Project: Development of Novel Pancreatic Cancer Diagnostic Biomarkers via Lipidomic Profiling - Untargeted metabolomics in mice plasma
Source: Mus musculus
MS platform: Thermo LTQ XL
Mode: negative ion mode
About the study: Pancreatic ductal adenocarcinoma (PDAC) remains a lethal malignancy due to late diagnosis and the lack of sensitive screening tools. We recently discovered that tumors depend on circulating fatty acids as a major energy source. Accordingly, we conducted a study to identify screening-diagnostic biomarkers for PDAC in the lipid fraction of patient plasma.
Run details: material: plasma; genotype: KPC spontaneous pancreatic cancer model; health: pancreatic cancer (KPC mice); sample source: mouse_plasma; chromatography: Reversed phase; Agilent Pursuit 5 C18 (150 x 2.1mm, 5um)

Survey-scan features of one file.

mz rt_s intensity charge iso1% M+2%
141.0 1050 4.6e4 - - -
159.0 1053 1.3e5 - - -
181.0 1054 5.6e5 - - -
155.0 1054 3.0e5 - - -
127.0 1054 4.9e4 - - -
113.0 1055 1.8e6 - - -
310.9 1057 1.8e5 - - -
378.9 1057 1.2e5 - - -
159.0 1058 3.4e5 - - -
103.0 1058 7.2e4 - - -
242.9 1059 4.0e5 - - -
227.0 1059 2.1e5 - - -
295.0 1059 8.8e4 - - -
269.0 1059 6.4e4 - - -
175.0 1064 1.5e6 - - -
159.0 1064 4.8e5 1 12 -
304.9 1064 3.8e5 - - -
161.0 1064 2.7e5 - - -
189.0 1064 2.6e5 - - -
262.9 1064 1.1e5 - - -
145.0 1064 7.7e4 - - -
147.0 1064 6.8e4 - - -
278.9 1064 6.4e4 - - -
131.0 1064 6.0e4 - - -
288.9 1065 2.6e5 - - -
164.9 1066 1.0e5 - - -
139.0 1066 6.3e4 - - -
130.0 1072 3.8e4 - - -
238.9 1074 3.8e4 - - -
229.0 1100 3.1e4 - - -
254.9 1121 3.1e4 - - -
219.0 1124 2.7e4 - - -
254.9 1152 2.6e4 - - -
219.0 1153 2.9e4 - - -
254.9 1172 3.3e4 - - -
184.9 1172 2.5e4 - - -
130.0 1193 2.6e4 - - -
